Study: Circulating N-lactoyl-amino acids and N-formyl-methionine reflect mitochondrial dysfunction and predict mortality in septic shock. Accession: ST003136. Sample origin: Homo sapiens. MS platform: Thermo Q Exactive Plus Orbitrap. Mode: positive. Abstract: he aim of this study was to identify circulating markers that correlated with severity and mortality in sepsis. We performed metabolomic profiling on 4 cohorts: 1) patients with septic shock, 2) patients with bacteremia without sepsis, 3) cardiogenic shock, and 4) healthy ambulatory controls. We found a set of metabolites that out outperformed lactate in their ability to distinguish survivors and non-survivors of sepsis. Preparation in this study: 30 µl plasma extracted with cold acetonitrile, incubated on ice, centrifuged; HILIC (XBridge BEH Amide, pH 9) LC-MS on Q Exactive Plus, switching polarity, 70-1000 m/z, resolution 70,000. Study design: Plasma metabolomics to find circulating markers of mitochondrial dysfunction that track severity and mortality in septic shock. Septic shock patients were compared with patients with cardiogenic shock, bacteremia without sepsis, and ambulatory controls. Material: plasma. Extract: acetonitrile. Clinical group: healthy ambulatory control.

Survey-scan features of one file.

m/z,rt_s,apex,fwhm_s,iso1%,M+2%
105.028,346,8.8e5,9,-,-
555.986,346,8.2e5,5,-,-
694.024,346,8.0e5,5,-,-
576.499,346,7.0e5,5,-,-
534.975,346,6.8e5,9,-,-
104.980,346,6.6e5,9,-,-
778.033,346,6.2e5,5,-,-
635.982,346,6.2e5,5,-,-
473.984,346,6.0e5,5,-,-
298.025,346,5.9e5,8,-,-
858.993,346,5.6e5,8,-,-
710.961,346,5.2e5,8,-,-
268.951,346,4.8e5,24,-,-
669.960,346,4.0e5,11,-,-
535.497,346,3.9e5,7,-,-
186.966,346,3.4e5,33,-,-
380.028,346,2.8e5,5,-,-
348.100,346,2.5e5,11,-,-
547.477,346,2.2e5,7,-,-
534.005,346,2.1e5,5,-,-
638.012,347,7.4e5,16,-,-
439.159,347,3.0e5,6,-,-
860.036,347,2.9e5,7,-,-
535.477,347,2.1e5,7,-,-
732.498,348,9.9e5,14,51,-
616.978,348,7.5e5,9,-,-
172.980,348,5.9e5,36,-,-
792.964,348,5.4e5,9,-,-
908.483,348,5.0e5,13,-,-
272.006,348,4.9e5,22,-,-
698.980,348,4.8e5,10,-,-
679.515,348,4.6e5,13,-,-
720.516,348,4.6e5,8,-,-
761.519,348,4.2e5,10,-,-
430.103,348,4.1e5,9,-,-
780.984,348,3.6e5,6,-,-
751.962,348,3.6e5,9,-,-
253.974,348,2.7e5,24,-,-
135.003,348,2.6e5,9,-,-
269.018,349,1.3e6,34,-,-
867.985,349,1.0e6,18,-,-
691.495,349,1.0e6,15,58,-
75.444,349,9.5e5,16,-,-
575.977,349,8.8e5,9,-,-
268.975,349,8.7e5,32,-,-
350.984,349,8.2e5,17,-,-
937.003,349,7.7e5,8,-,-
128.948,349,7.0e5,16,-,-
978.004,349,6.9e5,8,-,-
739.982,349,6.6e5,9,-,-
814.500,349,6.4e5,9,-,-
432.981,349,6.3e5,9,-,-
628.958,349,6.1e5,9,-,-
657.979,349,6.1e5,9,-,-
855.501,349,6.1e5,13,-,-
949.484,349,5.3e5,13,132,-
84.556,349,5.2e5,9,-,-
78.107,349,4.9e5,15,-,-
186.982,349,4.9e5,15,-,-
351.030,349,4.5e5,20,-,-
187.081,349,4.4e5,34,-,-
843.520,349,4.1e5,14,-,-
744.979,349,3.9e5,5,-,-
244.954,349,3.4e5,32,-,-
93.667,349,3.0e5,16,-,-
874.967,349,2.8e5,9,-,-
354.009,349,2.8e5,16,-,-
964.957,349,2.5e5,6,-,-
740.482,349,2.0e5,8,-,-
96.329,349,1.9e5,5,-,-
138.013,349,1.9e5,21,-,-
855.000,351,1.2e6,9,-,-
720.016,351,1.2e6,9,-,-
907.983,351,1.1e6,14,-,-
878.961,351,1.1e6,17,-,-
896.002,351,9.2e5,8,-,-
785.479,351,8.9e5,15,-,-
418.989,351,8.2e5,33,-,-
802.019,351,8.0e5,11,52,-
884.022,351,6.1e5,11,-,-
90.977,351,6.1e5,36,-,-
500.992,351,5.7e5,17,-,-
274.976,351,4.9e5,6,-,-
252.993,351,4.0e5,5,-,-
638.513,351,3.8e5,13,-,-
978.507,351,2.9e5,6,-,-
457.467,351,2.7e5,15,-,-
927.953,351,2.3e5,5,-,-
826.481,352,7.7e5,13,51,-
269.148,352,6.0e5,15,-,-
267.110,352,5.7e5,5,-,-
268.853,352,5.7e5,24,-,-
333.139,352,5.2e5,5,-,-
896.503,352,4.6e5,8,-,-
514.968,352,4.6e5,16,-,-
961.466,352,3.9e5,16,-,-
186.911,352,3.8e5,24,-,-
745.624,352,2.3e5,33,-,-
598.991,352,2.2e5,30,-,-
128.945,352,1.7e5,11,-,-
919.964,353,1.0e6,17,-,-
693.017,353,1.0e6,6,-,-
251.137,353,9.0e5,7,-,-
511.971,353,6.4e5,5,-,-
371.020,353,6.1e5,6,-,-
775.019,353,5.6e5,6,-,-
603.035,353,5.2e5,5,-,-
350.972,353,3.7e5,26,-,-
839.982,353,3.3e5,5,-,-
592.954,353,3.0e5,9,-,-
391.997,353,2.1e5,8,-,-
611.013,354,1.4e6,6,-,-
543.014,354,1.3e6,6,-,-
789.022,354,1.0e6,6,-,-
605.100,354,1.0e6,3,-,-
652.015,354,1.0e6,6,-,-
529.011,354,9.9e5,6,-,-
847.065,354,9.7e5,6,-,-
540.992,354,9.6e5,7,-,-
581.992,354,9.4e5,6,-,-
207.014,354,9.3e5,7,-,-
871.026,354,8.4e5,5,-,-
459.031,354,8.2e5,6,-,-
499.990,354,8.2e5,6,-,-
377.028,354,6.4e5,5,-,-
929.068,354,5.7e5,8,-,-
734.019,354,5.5e5,6,-,-
593.973,354,5.2e5,7,-,-
566.974,354,4.2e5,5,-,-
675.976,354,4.0e5,5,-,-
611.516,354,3.9e5,5,-,-
828.001,354,3.6e5,5,-,-
541.493,354,3.0e5,6,-,-
555.000,354,2.8e5,17,-,-
663.996,355,7.6e5,6,45,-
541.034,355,4.8e5,5,-,-
745.998,355,4.6e5,6,50,-
269.027,355,4.3e5,29,-,-
518.015,355,2.9e5,17,-,-
605.954,355,2.2e5,6,-,-
535.027,355,2.0e5,5,-,-
703.476,356,1.1e6,10,-,-
364.047,356,8.4e5,9,-,-
128.949,356,8.2e5,20,-,-
269.145,356,5.9e5,15,-,-
268.849,356,5.6e5,20,-,-
528.053,356,5.2e5,6,-,-
446.050,356,4.3e5,6,-,-
541.951,356,4.0e5,13,-,-
606.955,356,3.0e5,9,-,-
304.026,356,2.8e5,10,-,-
282.044,357,1.1e6,10,-,-
396.023,357,1.0e6,5,-,-
422.994,357,6.6e5,6,-,-
337.981,357,5.4e5,7,-,-
727.044,357,5.0e5,5,-,-
583.990,357,2.9e5,5,-,-
561.480,357,2.4e5,8,-,-
109.060,359,1.3e6,7,-,-
399.033,359,1.2e6,7,-,-
232.017,359,1.2e6,6,-,-
481.036,359,1.0e6,6,-,-
106.050,359,9.3e5,7,-,-
563.038,359,8.8e5,5,-,-
478.026,359,8.1e5,5,-,-
257.009,359,7.5e5,6,-,-
340.991,359,7.3e5,6,-,-
560.029,359,6.9e5,5,-,-
645.042,359,6.1e5,5,-,-
268.971,359,5.1e5,6,-,-
587.000,359,4.6e5,6,-,-
669.003,359,4.4e5,5,-,-
419.984,359,4.1e5,7,-,-
850.442,359,4.0e5,21,-,-
186.978,359,3.3e5,23,-,-
504.997,359,3.0e5,6,-,-
610.055,359,2.7e5,8,-,-
973.948,359,2.1e5,14,-,-
726.988,359,1.8e5,5,-,-
313.143,359,1.6e5,18,-,-
296.066,360,1.4e6,5,-,-
155.043,360,1.3e6,6,-,-
133.061,360,8.9e5,7,-,-
259.028,360,8.4e5,7,-,-
341.031,360,7.8e5,7,-,-
423.034,360,4.6e5,6,-,-
505.037,360,3.6e5,6,-,-
446.995,360,2.9e5,5,-,-
269.031,360,2.2e5,5,-,-
281.009,361,2.7e5,7,-,-
250.103,362,1.1e6,6,-,-
128.958,362,1.1e6,25,-,-
365.031,362,5.1e5,6,-,-
105.004,362,4.6e5,20,-,-
178.009,362,1.8e5,11,-,-
317.925,362,1.8e5,20,-,-
105.064,362,1.6e5,8,-,-
239.064,363,1.3e6,5,-,-
791.899,363,5.1e5,21,-,-
187.013,363,2.9e5,15,-,-
